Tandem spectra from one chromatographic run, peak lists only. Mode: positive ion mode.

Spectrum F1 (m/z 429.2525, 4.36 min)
86.0870; 1000
132.0959; 261
173.1256; 242
199.1774; 977
201.1197; 295
227.1725; 658
282.1065; 228
296.1959; 661
300.1189; 290
314.2070; 370

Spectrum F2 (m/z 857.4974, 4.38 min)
185.0885; 107
199.1782; 66
227.1730; 147
296.1960; 293
300.1184; 108
314.2071; 217
409.2806; 89
431.2142; 1000
432.2168; 241
857.4987; 188

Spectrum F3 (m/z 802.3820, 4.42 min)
86.0871; 527
187.0669; 355
217.0776; 440
243.1322; 1000
245.0751; 708
300.1556; 554
373.1365; 330
429.1984; 702
560.2350; 368
688.2951; 372

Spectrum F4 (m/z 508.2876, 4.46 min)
86.0868; 1000
102.0463; 489
132.0959; 811
143.1117; 336
187.1402; 882
197.1255; 470
215.1358; 397
243.1310; 629
299.1707; 336
506.2151; 398

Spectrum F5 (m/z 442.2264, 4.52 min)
104.0992; 125
121.0944; 352
126.0141; 123
135.0751; 141
149.0908; 276
167.1018; 1000
168.1064; 134
184.0691; 560
219.1349; 105
299.1985; 106

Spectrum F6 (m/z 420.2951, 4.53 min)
86.0865; 102
110.0624; 47
144.0968; 54
236.1478; 80
418.2781; 375
420.2956; 1000

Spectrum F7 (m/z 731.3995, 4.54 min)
86.0875; 61
120.0753; 70
157.0919; 67
166.0832; 60
187.1388; 154
215.1372; 142
263.1376; 1000
264.1404; 139
350.1682; 84
397.2469; 62

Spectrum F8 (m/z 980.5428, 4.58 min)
199.1042; 146
239.0999; 115
318.1806; 184
397.2799; 94
431.2654; 196
437.2036; 1000
438.2080; 248
516.3558; 180
544.3502; 138
980.5430; 412

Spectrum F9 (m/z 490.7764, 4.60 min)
86.0870; 277
91.0470; 118
120.0746; 275
136.0697; 1000
171.1087; 192
181.0925; 165
199.1050; 124
199.1777; 287
227.1743; 252
239.0998; 144

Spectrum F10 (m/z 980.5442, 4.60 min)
199.1038; 163
227.1720; 91
318.1792; 128
397.2822; 107
431.2634; 137
437.2026; 1000
438.2053; 243
516.3558; 164
544.3483; 166
980.5427; 447

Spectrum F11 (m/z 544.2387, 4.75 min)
156.0284; 116
347.1924; 1000
348.1948; 237
403.2172; 113
421.2275; 770
422.2322; 150
483.1830; 547
501.1961; 744
502.1971; 197
544.2393; 176

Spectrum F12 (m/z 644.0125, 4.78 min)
110.0646; 51
333.0618; 1000
334.0651; 119
335.0605; 48
526.2645; 61
644.0170; 113

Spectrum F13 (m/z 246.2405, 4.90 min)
88.0660; 91
102.0838; 48
106.0783; 104
202.2141; 52
228.2299; 223
229.2347; 23
246.2396; 1000

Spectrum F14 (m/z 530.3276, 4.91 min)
138.0153; 142
156.0276; 1000
201.1608; 130
238.0720; 118
321.2554; 103
339.2672; 309
494.2941; 636
495.2965; 222
512.3215; 103
530.3328; 436

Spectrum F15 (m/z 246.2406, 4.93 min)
81.0604; 48
88.0672; 129
102.0837; 59
106.0775; 108
138.0117; 47
202.2131; 79
228.2269; 222
246.2401; 1000

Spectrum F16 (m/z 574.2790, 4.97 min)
104.0991; 196
184.0692; 524
301.2115; 32
510.3412; 40
536.3632; 136
537.3569; 29
554.3656; 32
560.3339; 261
572.2590; 60
574.2795; 1000

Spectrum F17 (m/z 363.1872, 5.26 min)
83.0757; 33
97.0927; 37
102.9442; 41
104.9596; 168
109.0953; 39
122.9712; 107
162.0871; 38
176.1027; 71
345.1768; 208
363.1862; 1000

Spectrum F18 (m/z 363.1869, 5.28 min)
83.0760; 44
95.0761; 32
102.9442; 61
104.9605; 282
122.9720; 110
162.0883; 43
176.1019; 62
345.1767; 299
346.1803; 82
363.1872; 1000

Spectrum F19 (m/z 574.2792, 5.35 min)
104.0994; 16
142.9324; 41
184.0711; 43
451.3047; 36
495.2930; 18
536.3583; 19
554.3748; 22
572.2626; 21
572.3807; 12
574.2786; 1000

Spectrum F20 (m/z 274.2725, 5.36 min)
88.0668; 56
91.0461; 25
102.0853; 33
106.0777; 75
145.0957; 30
230.2477; 21
256.2622; 149
257.2625; 38
274.2715; 1000

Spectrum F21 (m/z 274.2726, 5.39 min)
88.0668; 99
102.0829; 51
106.0782; 81
212.2336; 17
216.0266; 10
230.2436; 32
231.0496; 25
256.2614; 167
257.2661; 22
274.2723; 1000

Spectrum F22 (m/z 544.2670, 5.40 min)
349.2811; 10
443.3134; 99
444.3175; 43
461.3249; 150
462.3274; 48
463.3331; 15
479.3333; 16
512.3157; 10
542.2508; 168
544.2682; 1000

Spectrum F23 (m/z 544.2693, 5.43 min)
443.3134; 29
444.3170; 14
461.3217; 21
462.3289; 15
526.2639; 5
542.2527; 121
544.2685; 1000

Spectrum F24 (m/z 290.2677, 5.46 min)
88.0673; 189
118.0774; 84
242.2455; 1000
243.2491; 117
244.2510; 49
290.2684; 448

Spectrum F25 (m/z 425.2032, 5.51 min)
81.0601; 78
91.0444; 104
93.0606; 57
104.9598; 104
105.0614; 65
131.0789; 91
407.1918; 255
408.1953; 64
423.2340; 107
425.2030; 1000

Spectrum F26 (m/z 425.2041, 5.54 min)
79.0443; 64
95.0773; 125
104.9605; 79
105.0639; 93
119.0771; 85
122.9717; 94
145.0944; 71
407.1906; 180
408.1971; 83
425.2043; 1000

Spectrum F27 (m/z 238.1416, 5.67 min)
109.0563; 45
119.0784; 54
136.1060; 219
137.0891; 43
148.0706; 161
150.1233; 39
162.0866; 29
178.1184; 1000
179.1213; 113
238.1405; 93

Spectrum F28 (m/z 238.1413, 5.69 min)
108.0742; 31
109.0563; 69
119.0779; 62
136.1054; 300
137.1086; 50
148.0711; 155
150.1212; 52
178.1179; 1000
179.1210; 48
238.1410; 88

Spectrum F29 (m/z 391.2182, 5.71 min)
98.9173; 64
102.9450; 71
104.9619; 72
121.0939; 69
122.9704; 121
135.1103; 60
255.2093; 124
373.2072; 132
374.2079; 71
391.2200; 1000

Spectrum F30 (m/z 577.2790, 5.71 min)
142.9332; 361
144.9257; 14
457.3252; 93
458.3351; 34
574.2582; 14
574.3924; 32
575.2594; 45
577.2784; 1000

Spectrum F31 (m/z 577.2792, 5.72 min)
142.9323; 364
160.9448; 35
401.3021; 26
457.3322; 118
458.3371; 54
475.2990; 37
574.2507; 48
574.3806; 25
575.2552; 68
577.2783; 1000

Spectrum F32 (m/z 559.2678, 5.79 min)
142.9328; 182
144.9289; 9
184.0695; 7
458.3307; 6
476.3412; 5
538.3702; 5
557.2517; 6
559.2676; 1000

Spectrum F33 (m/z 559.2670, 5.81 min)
142.9328; 176
144.9276; 9
160.9439; 10
184.0689; 5
458.3330; 6
538.3726; 9
557.2512; 7
559.2677; 1000

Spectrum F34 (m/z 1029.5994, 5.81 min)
399.3260; 147
417.3364; 1000
418.3394; 289
435.3473; 295
436.3498; 82
497.2931; 344
498.2961; 100
515.3040; 298
516.3071; 93
869.6865; 57

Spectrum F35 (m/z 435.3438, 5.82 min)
112.0795; 288
116.0636; 478
158.0870; 894
161.1273; 297
175.1141; 857
199.1444; 283
376.2899; 328
381.3140; 400
399.3261; 1000
418.3067; 296

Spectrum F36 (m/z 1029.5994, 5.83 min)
399.3259; 142
417.3363; 1000
418.3393; 269
435.3468; 257
436.3506; 78
497.2927; 312
498.2973; 104
515.3034; 290
516.3066; 86
869.6871; 50

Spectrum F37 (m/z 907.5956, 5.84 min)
399.3255; 191
400.3287; 58
417.3365; 1000
418.3400; 304
435.3467; 208
436.3508; 63
497.2931; 246
498.2960; 78
515.3033; 167
516.3058; 52

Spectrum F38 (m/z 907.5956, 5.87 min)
381.3156; 55
399.3260; 205
400.3289; 57
417.3364; 1000
418.3399; 298
435.3471; 203
436.3503; 61
497.2938; 230
498.2967; 71
515.3037; 148

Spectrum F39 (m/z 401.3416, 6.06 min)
109.0934; 494
133.0948; 447
135.1108; 508
147.1113; 802
161.1272; 613
201.1606; 618
215.1771; 873
303.2299; 525
399.2444; 611
401.3399; 1000

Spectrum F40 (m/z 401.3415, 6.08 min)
109.0938; 167
133.0946; 169
135.1114; 217
147.1113; 225
161.1272; 243
201.1607; 222
215.1764; 365
398.2410; 338
399.2452; 1000
401.3406; 385

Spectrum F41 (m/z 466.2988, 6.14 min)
121.0942; 207
126.0151; 1000
135.1104; 281
149.1273; 265
177.1234; 210
184.0694; 384
208.0611; 181
323.2725; 332
341.2834; 415
466.2973; 463

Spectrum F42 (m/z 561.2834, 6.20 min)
142.9324; 139
144.9317; 6
160.9452; 5
561.2831; 1000

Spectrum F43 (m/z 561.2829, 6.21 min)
142.9330; 182
144.9296; 12
559.2692; 6
561.2838; 1000

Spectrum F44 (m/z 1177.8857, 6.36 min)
339.2675; 33
357.2785; 1000
358.2817; 259
359.2851; 34
375.2890; 109
376.2920; 29
785.5919; 22

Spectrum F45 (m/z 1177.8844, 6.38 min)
339.2675; 33
357.2783; 1000
358.2815; 258
359.2847; 34
375.2888; 107
376.2917; 28
785.5898; 22

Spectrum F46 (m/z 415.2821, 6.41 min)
107.0770; 102
119.0787; 256
126.0142; 72
135.1108; 79
147.1111; 62
163.1429; 56
175.1436; 60
357.2756; 226
358.2834; 61
415.2817; 1000

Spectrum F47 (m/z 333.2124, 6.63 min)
104.9598; 229
107.0783; 82
122.9723; 161
135.1112; 98
163.1073; 85
240.2665; 90
303.2719; 66
331.2335; 55
333.2127; 1000

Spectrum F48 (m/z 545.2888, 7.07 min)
142.9328; 1000
143.9332; 21
144.9306; 66
160.9427; 70
486.2600; 30
543.2767; 21
545.2884; 889

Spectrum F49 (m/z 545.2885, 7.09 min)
142.9327; 1000
144.9274; 56
160.9449; 45
184.0680; 28
341.3019; 33
487.2800; 28
545.2889; 946

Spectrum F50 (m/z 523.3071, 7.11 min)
104.0991; 75
120.9526; 61
184.0694; 1000
339.2899; 98
407.3298; 403
408.3314; 122
425.3344; 312
426.3445; 114
443.3523; 283
444.3562; 58

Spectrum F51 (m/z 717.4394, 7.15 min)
437.1308; 10
555.3887; 45
556.3887; 21
601.2603; 20
602.2622; 11
717.4402; 1000

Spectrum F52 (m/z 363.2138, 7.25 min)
94.0664; 21
104.9594; 28
135.1097; 27
136.1126; 26
150.1301; 33
361.2436; 101
363.2144; 1000

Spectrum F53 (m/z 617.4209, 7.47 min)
109.0936; 1000
119.0785; 191
135.0742; 271
145.0955; 168
147.0750; 360
157.0962; 219
159.0757; 180
161.0910; 196
167.1016; 198
171.1122; 145

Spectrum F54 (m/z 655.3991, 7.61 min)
409.2356; 83
443.2540; 208
444.2620; 125
501.2969; 96
502.2971; 79
505.2930; 63
597.3576; 407
598.3599; 165
653.1935; 87
655.3964; 1000

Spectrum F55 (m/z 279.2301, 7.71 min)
79.0450; 135
81.0602; 836
93.0607; 226
95.0778; 1000
107.0785; 132
109.0938; 715
119.0786; 148
121.0951; 209
123.1111; 245
135.1109; 168

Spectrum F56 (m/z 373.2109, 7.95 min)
373.2119; 1000

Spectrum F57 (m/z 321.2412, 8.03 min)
95.0763; 183
109.0939; 103
122.0651; 150
123.0735; 113
133.0947; 102
135.0764; 150
149.0907; 165
151.1052; 1000
303.2304; 111
321.2403; 717

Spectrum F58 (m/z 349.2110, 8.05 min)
347.0942; 103
347.2814; 43
349.2098; 1000

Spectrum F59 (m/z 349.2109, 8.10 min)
131.0801; 50
347.0916; 116
349.2099; 1000

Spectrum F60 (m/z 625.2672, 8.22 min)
393.9702; 34
415.9729; 22
455.9875; 31
475.9944; 30
477.9894; 55
540.0063; 122
541.0121; 22
558.0165; 41
622.0294; 1000
623.0325; 264

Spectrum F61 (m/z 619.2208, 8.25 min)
393.9717; 190
415.9725; 171
455.9881; 241
472.2263; 208
474.2405; 262
475.9938; 193
477.9909; 373
534.2272; 259
540.0062; 1000
558.0173; 393

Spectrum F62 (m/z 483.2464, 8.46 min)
120.0737; 214
121.0786; 37
124.9313; 292
133.0932; 39
142.9428; 76
166.0814; 83
465.2353; 1000
466.2385; 269
481.2560; 38
483.2440; 310

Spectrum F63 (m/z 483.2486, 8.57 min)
124.9297; 293
142.9413; 74
313.2731; 62
341.3052; 58
465.2353; 1000
466.2386; 233
467.2445; 54
480.3137; 44
481.2668; 91
483.2433; 491

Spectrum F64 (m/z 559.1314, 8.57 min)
123.1088; 46
184.8825; 79
357.0673; 50
377.2427; 53
486.4237; 63
559.1317; 1000

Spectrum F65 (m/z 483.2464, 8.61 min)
124.9309; 200
142.9425; 181
198.9748; 93
370.2696; 129
440.3502; 59
465.2368; 1000
466.2370; 250
467.2462; 65
481.3636; 96
483.2451; 418

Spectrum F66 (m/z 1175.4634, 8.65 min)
587.2294; 657
588.2325; 257
589.2448; 1000
590.2476; 361
591.2510; 67

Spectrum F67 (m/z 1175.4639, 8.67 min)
587.2292; 1000
588.2327; 401
589.2447; 959
590.2479; 330
591.2498; 66

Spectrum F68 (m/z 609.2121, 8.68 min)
506.2088; 73
533.1918; 239
534.1967; 95
535.2119; 225
536.2077; 66
537.2321; 106
565.2194; 63
607.2520; 81
607.4091; 61
609.2090; 1000

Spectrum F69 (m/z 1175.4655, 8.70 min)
587.2297; 729
588.2328; 288
589.2444; 1000
590.2479; 373
591.2509; 63

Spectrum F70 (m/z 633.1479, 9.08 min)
329.2410; 101
357.0761; 39
631.4532; 66
633.1490; 1000

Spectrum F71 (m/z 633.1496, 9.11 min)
90.9678; 24
145.0450; 44
184.8868; 28
361.0320; 29
465.2317; 31
505.2286; 28
633.1510; 1000

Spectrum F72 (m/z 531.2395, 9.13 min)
80.9385; 44
184.8858; 189
443.2229; 47
455.2216; 40
456.2315; 102
457.2368; 62
458.2463; 99
459.2498; 71
529.2234; 841
531.2380; 1000

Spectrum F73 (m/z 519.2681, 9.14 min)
176.9881; 45
178.9679; 427
184.8851; 42
253.0069; 170
341.3042; 1000
342.3070; 261
343.3090; 57
443.2585; 108
501.2546; 47
519.2687; 345

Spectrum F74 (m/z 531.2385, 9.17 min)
184.8839; 83
442.2129; 43
456.2280; 78
457.2271; 48
458.2477; 129
459.2543; 91
504.2449; 48
505.2645; 62
529.2237; 736
531.2375; 1000

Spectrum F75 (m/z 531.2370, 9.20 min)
90.9677; 36
184.8852; 124
456.2294; 151
457.2389; 76
458.2434; 79
460.2603; 59
483.2323; 35
529.2231; 1000
529.4338; 53
531.2379; 902

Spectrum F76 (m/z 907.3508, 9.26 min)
515.1978; 8
907.3497; 1000

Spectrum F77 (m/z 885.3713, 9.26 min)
119.0784; 667
649.2164; 230
650.2214; 116
689.2438; 286
690.2488; 116
767.2865; 567
768.2925; 245
807.3214; 347
808.3264; 194
885.3687; 1000

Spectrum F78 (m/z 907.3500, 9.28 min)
515.1917; 17
907.3497; 1000

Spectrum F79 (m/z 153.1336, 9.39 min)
110.0273; 51
111.0871; 51
125.1004; 123
135.0236; 51
153.1330; 1000

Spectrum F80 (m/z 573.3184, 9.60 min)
125.9296; 128
126.9370; 197
223.0692; 142
334.2365; 63
476.3264; 112
491.3454; 212
493.3586; 77
509.3635; 64
571.4630; 63
573.3181; 1000

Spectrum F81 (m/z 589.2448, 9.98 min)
184.8837; 119
284.8113; 125
348.2542; 94
484.2282; 99
527.2074; 160
555.2011; 123
557.2188; 191
561.2467; 107
587.2312; 1000
589.2431; 968

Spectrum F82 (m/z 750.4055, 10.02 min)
80.9371; 24
158.9584; 25
190.8994; 35
284.8101; 44
342.7705; 22
709.3784; 1000
710.3829; 588
711.3800; 504
712.3795; 129
713.3832; 41

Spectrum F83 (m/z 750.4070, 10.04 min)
80.9375; 28
190.8978; 24
216.9192; 24
284.8150; 36
352.7962; 31
709.3815; 1000
710.3829; 444
711.3796; 535
712.3797; 153
713.3821; 29

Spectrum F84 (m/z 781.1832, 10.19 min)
158.9598; 37
208.8869; 40
216.9195; 84
226.9497; 38
284.8122; 139
342.7698; 97
352.8087; 33
781.1840; 1000

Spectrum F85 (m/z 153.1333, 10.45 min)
96.0738; 43
111.0846; 49
125.1020; 126
136.1015; 27
137.0993; 33
153.1338; 1000

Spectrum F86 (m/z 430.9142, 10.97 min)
90.9682; 576
158.9584; 1000
184.8883; 54
226.9482; 485
428.3017; 35
429.3065; 35

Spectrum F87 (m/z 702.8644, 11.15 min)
90.9678; 91
158.9584; 319
200.9469; 35
226.9481; 1000
227.9540; 47
294.9352; 40
362.9252; 167
430.9139; 47
634.4492; 50
635.4493; 39

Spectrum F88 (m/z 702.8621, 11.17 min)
90.9681; 65
158.9586; 330
200.9502; 47
226.9482; 1000
227.9561; 38
294.9361; 83
362.9264; 169
430.9111; 36
634.4430; 34

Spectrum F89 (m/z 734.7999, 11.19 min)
90.9676; 64
158.9594; 279
159.9614; 22
216.9210; 33
226.9487; 1000
227.9562; 35
294.9373; 59
362.9254; 133
430.9124; 47
673.4966; 27

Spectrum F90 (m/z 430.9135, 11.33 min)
90.9675; 970
158.9591; 1000
159.9629; 35
160.9660; 22
162.0450; 22
184.8869; 34
226.9475; 477
361.1065; 28
429.3192; 23

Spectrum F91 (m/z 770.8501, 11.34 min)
90.9677; 23
158.9578; 183
200.9473; 47
226.9484; 1000
227.9523; 43
294.9358; 77
362.9267; 216
363.9263; 28
430.9121; 90

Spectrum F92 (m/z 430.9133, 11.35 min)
90.9674; 851
158.9584; 1000
160.9635; 33
226.9486; 400

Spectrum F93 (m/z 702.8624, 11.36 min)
90.9679; 75
158.9587; 199
200.9503; 22
226.9485; 1000
227.9517; 31
294.9362; 39
362.9253; 165
430.9137; 48
634.4432; 36

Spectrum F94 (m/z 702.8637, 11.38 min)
90.9676; 81
158.9591; 204
200.9476; 32
226.9488; 1000
227.9540; 21
294.9346; 38
362.9266; 100
430.9119; 35

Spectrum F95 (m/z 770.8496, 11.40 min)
90.9680; 49
158.9591; 198
200.9511; 38
226.9484; 1000
227.9538; 31
294.9364; 61
362.9264; 233
363.9317; 22
430.9142; 116

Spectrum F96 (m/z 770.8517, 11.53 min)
90.9682; 67
158.9595; 246
226.9491; 1000
227.9511; 46
294.9382; 35
362.9260; 268
363.9312; 21
430.9142; 137

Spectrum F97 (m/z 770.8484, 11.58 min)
90.9673; 40
158.9598; 169
226.9490; 1000
227.9524; 36
294.9370; 51
362.9273; 256
430.9145; 131

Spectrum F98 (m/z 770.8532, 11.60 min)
90.9671; 57
158.9594; 191
200.9493; 25
226.9491; 1000
227.9527; 30
294.9373; 67
362.9260; 206
430.9137; 102
498.9004; 24

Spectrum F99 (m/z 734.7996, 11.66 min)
90.9683; 44
158.9592; 247
200.9510; 25
226.9489; 1000
227.9519; 34
294.9366; 67
362.9262; 122
430.9149; 75
673.5060; 27
691.5024; 30

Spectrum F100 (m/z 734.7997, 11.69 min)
90.9672; 71
158.9591; 211
226.9487; 1000
227.9529; 39
228.9563; 28
294.9371; 48
362.9272; 166
430.9126; 59

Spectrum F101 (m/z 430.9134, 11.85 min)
90.9678; 841
158.9588; 1000
159.9621; 27
226.9485; 397
227.9543; 22
361.1062; 26

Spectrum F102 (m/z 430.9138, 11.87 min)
90.9676; 793
158.9594; 1000
159.9626; 25
162.0434; 22
226.9491; 370
227.9519; 24

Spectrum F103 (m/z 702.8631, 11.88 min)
90.9668; 34
158.9586; 212
226.9491; 1000
227.9515; 36
294.9365; 51
362.9253; 128
430.9109; 47

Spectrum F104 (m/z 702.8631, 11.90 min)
90.9664; 56
158.9590; 207
226.9488; 1000
227.9518; 24
294.9375; 45
362.9247; 142
430.9134; 50

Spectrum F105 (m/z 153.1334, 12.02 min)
96.0718; 87
97.0692; 18
111.0851; 63
125.1007; 104
153.1337; 1000

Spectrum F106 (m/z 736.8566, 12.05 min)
90.9682; 98
158.9592; 204
226.9494; 1000
227.9500; 31
294.9384; 63
362.9274; 115
430.9115; 103
670.6146; 52
673.5101; 23
691.5164; 31

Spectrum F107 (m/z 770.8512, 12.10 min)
90.9666; 33
158.9592; 183
226.9488; 1000
227.9505; 38
294.9371; 62
362.9256; 250
430.9131; 118
498.9002; 24

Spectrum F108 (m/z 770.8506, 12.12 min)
90.9668; 41
158.9591; 157
226.9491; 1000
227.9535; 23
294.9391; 72
362.9256; 227
363.9293; 21
430.9127; 148
498.9001; 22

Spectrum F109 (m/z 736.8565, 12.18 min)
90.9687; 38
158.9595; 192
226.9488; 1000
227.9510; 34
294.9396; 48
362.9274; 125
430.9146; 59
673.4962; 24
691.5079; 28

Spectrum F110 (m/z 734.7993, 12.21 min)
90.9678; 87
158.9592; 243
226.9486; 1000
294.9369; 29
362.9246; 133
430.9160; 81
498.8988; 30
691.5150; 42

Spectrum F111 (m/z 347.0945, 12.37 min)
347.0960; 1000

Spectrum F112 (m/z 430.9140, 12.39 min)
90.9679; 891
134.9953; 52
158.9591; 1000
182.8918; 28
184.8851; 61
226.9487; 459
347.0918; 43
361.1094; 56
365.1038; 60

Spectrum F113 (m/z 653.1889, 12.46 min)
158.9582; 89
174.9483; 57
200.9488; 152
226.9497; 139
329.0821; 73
336.9253; 59
347.0942; 338
348.0950; 55
404.9168; 44
653.1890; 1000

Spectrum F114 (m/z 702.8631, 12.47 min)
90.9677; 39
158.9591; 181
226.9487; 1000
227.9525; 38
294.9381; 50
362.9259; 170
430.9127; 65

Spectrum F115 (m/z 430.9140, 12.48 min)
90.9676; 787
158.9591; 1000
159.9628; 35
226.9491; 461

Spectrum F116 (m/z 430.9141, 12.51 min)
90.9676; 807
158.9588; 1000
226.9480; 416
227.9520; 22

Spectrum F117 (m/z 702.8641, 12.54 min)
90.9675; 74
158.9588; 228
226.9490; 1000
227.9529; 28
294.9400; 37
362.9250; 139
430.9124; 47

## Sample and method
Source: Kyphosus hawaiiensis
Acquired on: maXis
Preparation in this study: Gut section extracts analysed by untargeted LC-MS/MS on a maXis qTOF instrument; extraction blanks included.
Setting: farmed
Treatment: Sargassum diet
Material: gut (foregut or midgut)
Project: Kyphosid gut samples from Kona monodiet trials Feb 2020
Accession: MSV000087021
